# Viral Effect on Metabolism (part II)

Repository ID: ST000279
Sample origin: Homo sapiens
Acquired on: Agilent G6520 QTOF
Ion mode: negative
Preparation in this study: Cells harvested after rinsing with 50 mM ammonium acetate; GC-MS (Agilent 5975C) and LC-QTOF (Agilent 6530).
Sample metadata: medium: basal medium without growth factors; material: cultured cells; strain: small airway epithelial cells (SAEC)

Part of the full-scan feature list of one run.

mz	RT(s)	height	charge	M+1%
380.905	1563	1.2e3	-	-
337.234	1564	1.0e3	-	-
352.857	1567	2.7e3	1	30
263.037	1568	1.5e3	-	-
270.934	1568	1.1e3	-	-
196.909	1570	1.5e3	-	-
196.994	1573	1.8e3	-	-
205.054	1573	9.7e2	-	-
430.833	1574	1.3e3	-	-
578.814	1574	1.0e3	-	-
354.853	1577	1.0e3	-	-
220.065	1577	1.0e3	-	-
261.059	1577	9.8e2	-	-
288.911	1578	2.1e3	-	-
215.036	1578	1.0e3	-	-
198.954	1580	1.6e3	-	-
255.024	1580	1.3e3	-	-
260.920	1582	1.4e3	-	-
448.986	1584	9.9e2	-	-
168.966	1585	1.4e3	-	-
198.957	1585	1.4e3	-	-
214.914	1586	2.2e3	-	-
176.931	1587	2.2e3	-	-
297.028	1587	1.2e3	-	-
339.033	1588	1.3e3	-	-
475.296	1588	1.2e3	-	-
270.881	1590	2.0e3	-	-
380.905	1590	1.3e3	-	-
439.874	1590	1.0e3	-	-
345.013	1592	1.9e3	-	-
196.904	1592	1.7e3	-	-
781.472	1592	1.5e3	-	-
307.012	1592	1.2e3	-	-
311.899	1592	1.1e3	-	-
254.907	1593	1.2e3	-	-
330.999	1595	1.9e3	-	-
274.054	1596	1.3e3	-	-
389.263	1596	1.0e3	-	-
176.980	1596	9.8e2	-	-
339.032	1597	1.4e3	-	-
929.546	1597	1.2e3	1	50
307.011	1597	1.2e3	-	-
168.964	1598	1.4e3	-	-
451.307	1598	9.7e2	-	-
254.909	1600	1.2e3	-	-
137.936	1601	2.1e3	-	-
235.109	1601	1.1e3	-	-
249.025	1602	3.0e3	-	-
548.289	1602	1.1e3	-	-
143.109	1602	1.1e3	-	-
117.000	1603	1.5e3	-	-
538.322	1603	1.3e3	-	-
330.997	1604	2.1e3	-	-
232.178	1605	1.7e3	-	-
625.393	1605	1.6e3	-	-
571.239	1605	1.1e3	-	-
375.183	1605	9.9e2	-	-
423.277	1606	2.3e3	-	-
624.405	1606	2.2e3	-	-
490.301	1606	1.3e3	-	-
389.270	1606	1.2e3	-	-
565.322	1607	2.1e3	-	-
462.286	1607	1.4e3	-	-
513.285	1607	1.4e3	-	-
338.894	1607	1.2e3	-	-
431.271	1607	1.1e3	-	-
627.357	1607	1.1e3	-	-
783.439	1607	1.1e3	-	-
494.289	1607	9.9e2	-	-
425.284	1607	9.7e2	-	-
592.332	1608	2.5e3	1	49
489.288	1608	2.5e3	-	-
271.079	1608	2.1e3	-	-
345.085	1608	1.3e3	-	-
564.345	1608	1.3e3	-	-
647.353	1608	1.1e3	-	-
699.428	1608	1.1e3	-	-
364.238	1609	3.0e3	-	-
475.302	1609	2.6e3	-	-
304.170	1609	2.3e3	-	-
755.457	1609	2.2e3	1	56
538.327	1609	1.5e3	-	-
757.428	1609	1.4e3	1	60
773.467	1609	1.3e3	-	-
438.965	1609	1.2e3	-	-
623.353	1609	1.1e3	-	-
798.498	1609	1.0e3	-	-
601.349	1610	1.4e3	-	-
392.242	1610	1.4e3	-	-
488.296	1610	1.1e3	-	-
989.100	1610	9.7e2	-	-
487.283	1611	2.5e3	-	-
418.254	1611	2.1e3	-	-
409.279	1611	2.1e3	-	-
499.282	1611	1.9e3	-	-
490.308	1611	1.8e3	-	-
474.281	1611	1.8e3	-	-
571.244	1611	1.4e3	-	-
431.276	1611	1.4e3	-	-
515.279	1611	1.3e3	-	-
446.276	1611	1.3e3	-	-
430.249	1611	1.2e3	-	-
650.424	1611	1.1e3	-	-
649.339	1611	1.0e3	-	-
663.343	1612	1.7e3	-	-
451.309	1612	1.5e3	-	-
775.433	1612	1.5e3	-	-
621.355	1612	1.4e3	-	-
278.155	1612	1.3e3	-	-
488.961	1612	1.1e3	-	-
1088.323	1613	2.4e3	-	-
565.324	1613	2.4e3	-	-
1088.520	1613	2.2e3	-	-
1088.416	1613	2.1e3	-	-
254.023	1613	1.6e3	-	-
301.235	1613	1.6e3	-	-
287.226	1613	1.5e3	-	-
650.412	1613	1.2e3	-	-
297.241	1613	1.2e3	-	-
1120.346	1613	1.1e3	-	-
429.262	1613	1.1e3	-	-
759.393	1613	1.0e3	-	-
303.222	1613	9.8e2	-	-
391.250	1614	3.0e3	-	-
448.269	1614	2.6e3	-	-
417.270	1614	2.1e3	-	-
1120.247	1614	1.9e3	-	-
255.022	1614	1.6e3	-	-
236.177	1614	1.6e3	-	-
361.192	1614	1.3e3	-	-
1088.714	1614	1.2e3	-	-
287.047	1614	1.1e3	-	-
347.212	1615	2.2e3	-	-
199.171	1615	1.6e3	-	-
584.334	1615	1.5e3	-	-
574.310	1615	1.1e3	-	-
1120.470	1615	1.0e3	-	-
217.103	1615	1.0e3	-	-
500.277	1615	9.9e2	-	-
516.307	1615	9.7e2	-	-
494.967	1616	2.5e3	-	-
477.326	1616	2.2e3	-	-
460.304	1616	2.0e3	-	-
566.313	1616	1.5e3	-	-
488.290	1616	1.3e3	-	-
297.202	1616	1.3e3	-	-
627.366	1616	1.2e3	-	-
603.350	1616	1.2e3	-	-
478.319	1616	1.2e3	-	-
291.215	1616	1.0e3	-	-
538.961	1616	9.9e2	-	-
145.034	1616	9.9e2	-	-
590.343	1616	9.6e2	-	-
430.973	1617	3.0e3	-	-
544.965	1617	2.8e3	-	-
480.970	1617	2.4e3	-	-
445.287	1617	1.9e3	-	-
261.128	1617	1.8e3	-	-
415.279	1617	1.8e3	-	-
404.233	1617	1.7e3	-	-
406.248	1617	1.6e3	-	-
563.355	1617	1.5e3	-	-
492.324	1617	1.4e3	-	-
593.342	1617	1.4e3	-	-
603.344	1617	1.2e3	-	-
665.335	1617	1.2e3	-	-
644.959	1618	3.0e3	-	-
583.344	1618	2.9e3	-	-
600.378	1618	1.6e3	-	-
327.016	1618	1.5e3	-	-
369.104	1618	1.5e3	-	-
491.297	1618	1.3e3	-	-
637.356	1618	1.2e3	-	-
514.292	1618	1.1e3	-	-
611.353	1618	1.0e3	-	-
289.122	1618	9.7e2	-	-
419.275	1619	2.3e3	-	-
291.102	1619	2.1e3	-	-
530.967	1619	2.1e3	-	-
635.365	1619	1.7e3	-	-
420.264	1619	1.6e3	-	-
436.281	1619	1.5e3	-	-
617.364	1619	1.4e3	-	-
580.963	1619	1.3e3	-	-
501.265	1619	1.1e3	-	-
649.348	1619	1.0e3	-	-
472.263	1619	9.6e2	-	-
249.975	1620	2.4e3	-	-
192.070	1620	2.2e3	-	-
235.112	1620	1.6e3	-	-
503.294	1620	1.1e3	-	-
540.312	1620	9.6e2	-	-
432.265	1621	2.8e3	-	-
414.253	1621	2.5e3	-	-
286.048	1621	1.8e3	-	-
488.284	1621	1.2e3	-	-
564.345	1621	1.2e3	-	-
665.345	1621	1.1e3	-	-
478.309	1621	1.0e3	-	-
446.274	1622	1.5e3	-	-
